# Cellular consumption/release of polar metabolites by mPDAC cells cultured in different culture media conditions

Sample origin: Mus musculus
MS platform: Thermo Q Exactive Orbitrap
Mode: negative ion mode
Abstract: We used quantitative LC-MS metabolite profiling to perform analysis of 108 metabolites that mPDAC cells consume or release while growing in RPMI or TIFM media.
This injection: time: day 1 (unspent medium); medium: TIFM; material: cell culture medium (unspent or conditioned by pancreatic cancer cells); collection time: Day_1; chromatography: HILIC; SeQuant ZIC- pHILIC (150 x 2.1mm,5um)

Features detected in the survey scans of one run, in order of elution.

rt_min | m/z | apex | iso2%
11.42 | 434.867 | 5.6e4 | -
11.42 | 159.530 | 5.5e4 | -
11.42 | 662.392 | 5.5e4 | -
11.42 | 159.413 | 4.6e4 | -
11.42 | 350.358 | 4.2e4 | -
11.42 | 128.692 | 3.8e4 | -
11.42 | 455.241 | 3.7e4 | -
11.42 | 411.494 | 3.7e4 | -
11.42 | 88.771 | 3.4e4 | -
11.42 | 104.413 | 3.4e4 | -
11.42 | 237.872 | 3.3e4 | -
11.42 | 205.874 | 3.3e4 | -
11.42 | 94.774 | 3.2e4 | -
11.42 | 98.833 | 2.7e4 | -
11.42 | 75.000 | 2.6e4 | -
11.42 | 93.007 | 2.5e4 | -
11.42 | 78.766 | 2.1e4 | -
11.44 | 238.979 | 1.2e5 | -
11.44 | 159.012 | 7.5e4 | -
11.44 | 250.852 | 4.9e4 | -
11.44 | 469.734 | 4.7e4 | -
11.44 | 630.823 | 4.5e4 | -
11.44 | 162.539 | 4.4e4 | -
11.44 | 294.400 | 4.3e4 | -
11.44 | 532.844 | 4.1e4 | -
11.44 | 245.160 | 3.9e4 | -
11.44 | 237.982 | 3.9e4 | -
11.44 | 340.998 | 3.8e4 | -
11.44 | 168.752 | 3.8e4 | -
11.44 | 256.744 | 3.6e4 | -
11.44 | 85.208 | 3.5e4 | -
11.44 | 216.296 | 3.3e4 | -
11.44 | 89.206 | 3.2e4 | -
11.44 | 102.876 | 3.2e4 | -
11.44 | 199.002 | 3.1e4 | -
11.44 | 85.212 | 3.1e4 | -
11.44 | 109.795 | 3.1e4 | -
11.44 | 179.924 | 3.0e4 | -
11.44 | 74.844 | 2.9e4 | -
11.44 | 173.091 | 2.9e4 | -
11.44 | 395.753 | 2.9e4 | -
11.44 | 113.227 | 2.8e4 | -
11.44 | 80.141 | 2.5e4 | -
11.44 | 484.933 | 2.5e4 | -
11.44 | 75.796 | 2.3e4 | -
11.44 | 74.238 | 2.3e4 | -
11.44 | 87.592 | 2.3e4 | -
11.46 | 279.037 | 2.5e5 | -
11.46 | 274.027 | 2.1e5 | -
11.46 | 267.038 | 1.8e5 | -
11.46 | 423.939 | 1.4e5 | -
11.46 | 308.994 | 9.6e4 | -
11.46 | 523.382 | 5.1e4 | -
11.46 | 142.052 | 4.9e4 | -
11.46 | 232.613 | 4.3e4 | -
11.46 | 586.761 | 4.0e4 | -
11.46 | 119.947 | 3.7e4 | -
11.46 | 144.137 | 3.6e4 | -
11.46 | 264.922 | 3.6e4 | -
11.46 | 192.244 | 3.5e4 | -
11.46 | 74.219 | 3.4e4 | -
11.46 | 363.036 | 3.0e4 | -
11.46 | 608.040 | 2.7e4 | -
11.46 | 301.902 | 2.6e4 | -
11.47 | 314.908 | 1.7e5 | -
11.47 | 72.994 | 1.1e5 | -
11.47 | 159.472 | 1.0e5 | -
11.47 | 423.932 | 9.2e4 | -
11.47 | 454.980 | 8.6e4 | -
11.47 | 271.051 | 6.8e4 | -
11.47 | 188.418 | 6.1e4 | -
11.47 | 454.842 | 4.8e4 | -
11.47 | 211.733 | 3.4e4 | -
11.47 | 107.594 | 3.3e4 | -
11.47 | 320.557 | 3.1e4 | -
11.47 | 115.603 | 3.1e4 | -
11.47 | 116.027 | 3.1e4 | -
11.47 | 88.799 | 2.7e4 | -
11.47 | 97.990 | 2.7e4 | -
11.47 | 73.602 | 2.2e4 | -
11.49 | 137.044 | 8.6e4 | -
11.49 | 137.012 | 5.1e4 | -
11.49 | 184.704 | 4.3e4 | -
11.49 | 98.821 | 4.2e4 | -
11.49 | 115.983 | 3.9e4 | -
11.49 | 384.521 | 3.9e4 | -
11.49 | 119.313 | 3.7e4 | -
11.49 | 117.436 | 2.9e4 | -
11.49 | 79.105 | 2.7e4 | -
11.49 | 97.521 | 2.7e4 | -
11.49 | 90.020 | 2.6e4 | -
11.49 | 256.238 | 2.6e4 | -
11.49 | 90.031 | 2.2e4 | -
11.51 | 74.025 | 6.2e4 | -
11.51 | 96.985 | 3.4e4 | -
11.53 | 357.002 | 2.6e5 | -
11.53 | 272.949 | 2.2e5 | -
11.53 | 352.893 | 1.7e5 | -
11.53 | 320.070 | 1.1e5 | -
11.53 | 325.080 | 6.9e4 | -
11.53 | 299.018 | 5.7e4 | -
11.53 | 94.994 | 4.3e4 | -
11.53 | 152.048 | 4.3e4 | -
11.53 | 312.985 | 3.8e4 | -
11.53 | 76.032 | 3.4e4 | -
11.53 | 386.948 | 3.2e4 | -
11.53 | 222.064 | 3.0e4 | -
11.53 | 394.036 | 2.9e4 | -
11.53 | 103.016 | 2.6e4 | -
11.55 | 308.971 | 2.2e5 | -
11.55 | 289.035 | 1.6e5 | -
11.55 | 296.059 | 7.1e4 | -
11.55 | 387.013 | 6.7e4 | -
11.55 | 336.890 | 6.3e4 | -
11.55 | 315.960 | 5.6e4 | -
11.55 | 285.021 | 5.2e4 | -
11.55 | 137.036 | 4.9e4 | -
11.55 | 393.047 | 4.6e4 | -
11.55 | 753.657 | 4.3e4 | -
11.55 | 183.056 | 4.3e4 | -
11.55 | 271.320 | 3.2e4 | -
11.55 | 121.034 | 2.7e4 | -
11.58 | 394.850 | 9.3e4 | -
11.58 | 394.935 | 7.7e4 | -
11.58 | 283.032 | 7.3e4 | -
11.58 | 94.978 | 4.3e4 | -
11.58 | 412.860 | 4.3e4 | -
11.58 | 416.969 | 3.5e4 | -
11.58 | 181.046 | 2.7e4 | -
11.58 | 256.919 | 2.5e4 | -
11.58 | 472.912 | 2.2e4 | -
11.60 | 96.978 | 1.4e5 | -
11.60 | 165.021 | 7.0e4 | -
11.60 | 315.882 | 4.7e4 | -
11.60 | 320.970 | 4.6e4 | -
11.60 | 159.528 | 2.4e4 | -
11.60 | 81.047 | 2.2e4 | -
11.62 | 236.905 | 1.0e5 | -
11.62 | 355.013 | 1.0e5 | -
11.62 | 358.890 | 3.6e4 | -
11.62 | 367.108 | 2.7e4 | -
11.62 | 865.183 | 2.5e4 | -
11.64 | 350.904 | 1.6e5 | -
11.64 | 255.915 | 6.4e4 | -
11.64 | 274.874 | 5.0e4 | -
11.64 | 412.028 | 3.4e4 | -
11.64 | 553.752 | 2.6e4 | -
11.64 | 306.991 | 2.1e4 | -
11.66 | 272.926 | 2.3e5 | -
11.66 | 332.893 | 1.9e5 | -
11.66 | 392.946 | 1.1e5 | -
11.66 | 306.982 | 1.1e5 | -
11.66 | 318.982 | 7.1e4 | -
11.66 | 256.912 | 5.5e4 | -
11.66 | 296.872 | 2.8e4 | -
11.66 | 434.817 | 2.5e4 | -
11.66 | 174.939 | 2.2e4 | -
11.68 | 313.972 | 1.1e5 | -
11.68 | 410.871 | 1.0e5 | -
11.68 | 374.850 | 7.4e4 | -
11.68 | 361.010 | 6.9e4 | -
11.68 | 470.924 | 3.1e4 | -
11.68 | 335.104 | 2.4e4 | -
11.68 | 360.014 | 2.2e4 | -
11.68 | 156.937 | 2.2e4 | -
11.70 | 392.861 | 8.3e4 | -
11.70 | 368.915 | 3.6e4 | -
11.70 | 488.849 | 3.0e4 | -
11.70 | 316.879 | 2.6e4 | -
11.70 | 462.938 | 2.6e4 | -
11.70 | 512.856 | 2.2e4 | -
11.70 | 351.903 | 2.0e4 | -
11.72 | 565.053 | 8.3e4 | -
11.72 | 580.104 | 7.7e4 | -
11.72 | 390.872 | 7.6e4 | -
11.72 | 332.979 | 4.5e4 | -
11.72 | 278.923 | 3.7e4 | -
11.72 | 196.931 | 3.4e4 | -
11.72 | 338.890 | 3.2e4 | -
11.72 | 294.883 | 2.9e4 | -
11.72 | 358.872 | 2.2e4 | -
11.72 | 166.027 | 2.1e4 | -
11.72 | 116.961 | 1.9e4 | -
11.74 | 175.948 | 8.4e4 | -
11.74 | 470.838 | 2.5e4 | -
11.74 | 232.031 | 2.1e4 | -
11.74 | 416.869 | 2.1e4 | -
11.76 | 152.988 | 1.9e5 | -
11.76 | 384.960 | 8.6e4 | -
11.76 | 356.901 | 5.5e4 | -
11.76 | 482.106 | 3.7e4 | -
11.76 | 108.030 | 2.8e4 | -
11.78 | 408.882 | 1.8e5 | -
11.78 | 504.871 | 8.6e4 | 23
11.78 | 159.471 | 4.0e4 | -
11.78 | 260.894 | 2.5e4 | -
11.78 | 238.912 | 2.3e4 | -
11.78 | 434.879 | 2.3e4 | -
11.80 | 176.945 | 5.6e4 | -
11.80 | 486.860 | 4.3e4 | -
11.80 | 195.074 | 3.8e4 | -
11.80 | 186.986 | 2.2e4 | -
11.82 | 253.926 | 1.6e5 | -
11.82 | 76.971 | 1.4e5 | -
11.82 | 241.003 | 6.8e4 | -
11.82 | 265.975 | 6.2e4 | -
11.82 | 342.932 | 5.3e4 | -
11.82 | 313.893 | 4.8e4 | -
11.82 | 235.915 | 4.3e4 | -
11.82 | 238.987 | 2.3e4 | -
11.82 | 182.998 | 1.9e4 | -
11.84 | 235.994 | 1.3e5 | -
11.84 | 254.923 | 1.0e5 | -
11.84 | 362.054 | 9.0e4 | -
11.84 | 329.142 | 5.4e4 | -
11.84 | 176.953 | 3.6e4 | -
11.84 | 271.936 | 3.3e4 | -
11.84 | 343.953 | 2.9e4 | -
11.84 | 327.073 | 2.7e4 | -
11.84 | 199.474 | 2.4e4 | -
11.84 | 272.934 | 2.4e4 | -
11.84 | 350.360 | 2.1e4 | -
11.86 | 606.228 | 2.4e4 | -
11.86 | 123.990 | 1.9e4 | -
11.88 | 523.062 | 9.3e4 | -
11.88 | 410.957 | 3.5e4 | -
11.88 | 188.419 | 2.6e4 | -
11.88 | 292.202 | 2.1e4 | -
11.88 | 523.372 | 2.0e4 | -
11.90 | 753.671 | 2.2e4 | -
11.90 | 400.967 | 1.9e4 | -
11.92 | 76.971 | 1.5e5 | -
11.92 | 447.066 | 7.7e4 | -
11.92 | 180.054 | 6.1e4 | -
11.92 | 393.047 | 3.0e4 | -
11.92 | 166.977 | 2.0e4 | -
11.92 | 402.900 | 1.9e4 | -
11.94 | 265.045 | 4.1e4 | -
11.94 | 324.922 | 3.0e4 | -
11.94 | 94.972 | 2.8e4 | -
11.94 | 306.079 | 2.6e4 | -
11.94 | 273.015 | 2.5e4 | -
11.96 | 445.019 | 1.1e5 | -
11.96 | 282.965 | 1.0e5 | -
11.96 | 416.969 | 7.6e4 | -
11.96 | 212.039 | 5.0e4 | -
11.96 | 685.118 | 3.7e4 | -
11.96 | 160.964 | 3.5e4 | -
11.96 | 361.032 | 3.4e4 | -
11.96 | 545.043 | 3.3e4 | -
11.96 | 263.964 | 3.2e4 | -
11.96 | 454.980 | 2.0e4 | -
11.96 | 304.921 | 2.0e4 | -
11.96 | 151.027 | 1.9e4 | -
11.98 | 357.003 | 2.1e5 | -
11.98 | 436.932 | 1.1e5 | -
11.98 | 444.918 | 8.9e4 | -
11.98 | 418.921 | 7.6e4 | -
11.98 | 519.056 | 6.3e4 | -
11.98 | 281.007 | 4.2e4 | -
11.98 | 435.070 | 3.3e4 | -
11.98 | 440.977 | 2.8e4 | -
11.98 | 541.038 | 2.6e4 | -
11.98 | 522.895 | 2.4e4 | -
11.98 | 334.988 | 2.3e4 | -
11.98 | 300.981 | 2.3e4 | -
11.98 | 163.989 | 2.1e4 | -
11.98 | 476.962 | 2.1e4 | -
12.00 | 226.944 | 2.5e5 | -
12.00 | 358.954 | 2.3e5 | 8
12.00 | 76.971 | 1.5e5 | -
12.00 | 156.983 | 1.1e5 | -
12.00 | 287.965 | 7.7e4 | -
12.00 | 365.944 | 7.6e4 | -
12.00 | 492.958 | 4.8e4 | -
12.00 | 370.982 | 3.4e4 | -
12.00 | 291.972 | 2.9e4 | -
12.00 | 428.083 | 2.7e4 | -
12.00 | 369.950 | 2.6e4 | -
12.00 | 157.125 | 2.2e4 | -
12.00 | 707.100 | 2.1e4 | -
12.00 | 127.949 | 2.0e4 | -
12.02 | 510.969 | 2.3e5 | 10
12.02 | 378.985 | 5.0e4 | -
12.02 | 588.947 | 4.6e4 | -
12.02 | 234.961 | 3.2e4 | -
12.02 | 469.048 | 2.6e4 | -
12.02 | 171.068 | 2.0e4 | -
12.02 | 220.985 | 2.0e4 | -
12.04 | 414.981 | 2.1e5 | -
12.04 | 514.909 | 3.5e4 | -
12.06 | 443.921 | 2.6e4 | -
12.08 | 78.919 | 5.0e4 | -
12.08 | 116.036 | 2.7e4 | -
12.08 | 485.137 | 2.6e4 | -
12.08 | 128.998 | 2.5e4 | -
12.10 | 170.998 | 1.9e5 | -
12.10 | 96.978 | 1.9e5 | -
12.10 | 254.884 | 1.7e5 | -
12.10 | 350.912 | 5.9e4 | -
12.10 | 865.171 | 2.7e4 | -
12.10 | 139.977 | 1.9e4 | -
12.12 | 76.971 | 1.8e5 | -
12.12 | 195.908 | 7.5e4 | -
12.12 | 330.864 | 3.9e4 | -
12.12 | 325.187 | 3.6e4 | -
12.12 | 637.889 | 3.1e4 | -
12.12 | 499.153 | 2.3e4 | -
12.12 | 133.993 | 2.2e4 | -
12.14 | 221.033 | 1.7e5 | -
12.14 | 276.105 | 1.2e5 | -
12.14 | 133.013 | 7.4e4 | -
12.14 | 275.091 | 3.7e4 | -
12.14 | 184.063 | 3.0e4 | -
12.14 | 154.063 | 2.7e4 | -
12.14 | 474.178 | 2.4e4 | -
12.14 | 255.884 | 2.3e4 | -
12.14 | 302.003 | 2.0e4 | -
12.14 | 265.150 | 2.0e4 | -
12.14 | 310.011 | 2.0e4 | -
12.14 | 119.000 | 2.0e4 | -
12.16 | 336.901 | 8.7e4 | -
12.16 | 350.097 | 7.5e4 | -
12.16 | 149.010 | 3.7e4 | -
12.16 | 122.010 | 2.5e4 | -
12.16 | 188.417 | 2.2e4 | -
12.16 | 220.938 | 2.2e4 | -
12.16 | 131.047 | 1.9e4 | -
12.18 | 135.946 | 1.5e5 | -
12.18 | 116.929 | 1.0e5 | -
12.18 | 158.945 | 6.2e4 | -
12.18 | 137.942 | 5.9e4 | -
12.18 | 125.025 | 4.2e4 | -
12.18 | 297.975 | 3.4e4 | -
12.18 | 314.891 | 2.8e4 | -
12.18 | 410.880 | 2.5e4 | -
12.18 | 196.905 | 2.5e4 | -
12.18 | 231.944 | 2.3e4 | -
12.18 | 264.910 | 2.3e4 | -
12.20 | 414.880 | 4.9e4 | -
12.20 | 474.846 | 4.1e4 | -
12.20 | 166.959 | 4.1e4 | -
12.20 | 288.911 | 2.9e4 | -
12.20 | 350.864 | 2.8e4 | -
12.20 | 362.061 | 2.3e4 | -
12.22 | 337.901 | 2.7e4 | -
12.22 | 155.948 | 2.7e4 | -
12.22 | 305.998 | 2.2e4 | -
12.24 | 174.956 | 2.1e5 | -
12.24 | 210.933 | 1.0e5 | -
12.24 | 298.120 | 8.6e4 | -
12.24 | 484.884 | 5.6e4 | -
12.24 | 188.941 | 5.0e4 | -
12.24 | 311.171 | 4.7e4 | -
12.24 | 224.918 | 4.4e4 | -
12.24 | 188.094 | 4.0e4 | -
12.24 | 209.936 | 2.9e4 | -
12.24 | 220.025 | 2.1e4 | -
12.24 | 113.050 | 1.9e4 | -
12.26 | 208.936 | 2.4e5 | -
12.26 | 154.949 | 1.9e5 | -
12.26 | 411.093 | 9.5e4 | -
12.26 | 205.037 | 5.8e4 | -
12.26 | 233.926 | 5.7e4 | -
12.26 | 286.914 | 5.5e4 | -
12.26 | 94.978 | 5.5e4 | -
12.26 | 80.917 | 5.1e4 | -
12.26 | 122.969 | 4.9e4 | -
12.26 | 234.923 | 4.5e4 | -
12.26 | 184.970 | 3.3e4 | -
12.26 | 127.012 | 2.6e4 | -
12.26 | 371.872 | 2.2e4 | -
12.26 | 492.857 | 2.0e4 | -
12.26 | 134.974 | 2.0e4 | -
12.28 | 203.058 | 2.6e4 | -
12.28 | 194.050 | 2.0e4 | -
12.28 | 253.886 | 2.0e4 | -
12.30 | 212.061 | 1.6e5 | -
12.30 | 256.881 | 2.0e4 | -
12.32 | 478.888 | 3.9e4 | -
12.32 | 334.989 | 2.1e4 | -
12.34 | 496.899 | 8.3e4 | -
12.34 | 324.929 | 4.8e4 | -
12.34 | 169.100 | 4.7e4 | -
12.34 | 140.920 | 3.1e4 | -
12.34 | 574.877 | 2.6e4 | -
12.36 | 272.885 | 9.3e4 | -
12.36 | 147.041 | 8.0e4 | -
12.36 | 94.994 | 7.4e4 | -
12.36 | 166.967 | 3.0e4 | -
12.36 | 134.866 | 2.1e4 | -
12.38 | 156.938 | 9.0e4 | -
12.38 | 160.951 | 2.3e4 | -
12.38 | 382.900 | 2.2e4 | -
12.40 | 226.944 | 2.6e5 | -
12.40 | 400.911 | 2.0e5 | 14
12.40 | 245.954 | 8.7e4 | -
12.40 | 334.960 | 6.2e4 | -
12.40 | 158.011 | 5.7e4 | -
12.40 | 314.603 | 2.5e4 | -
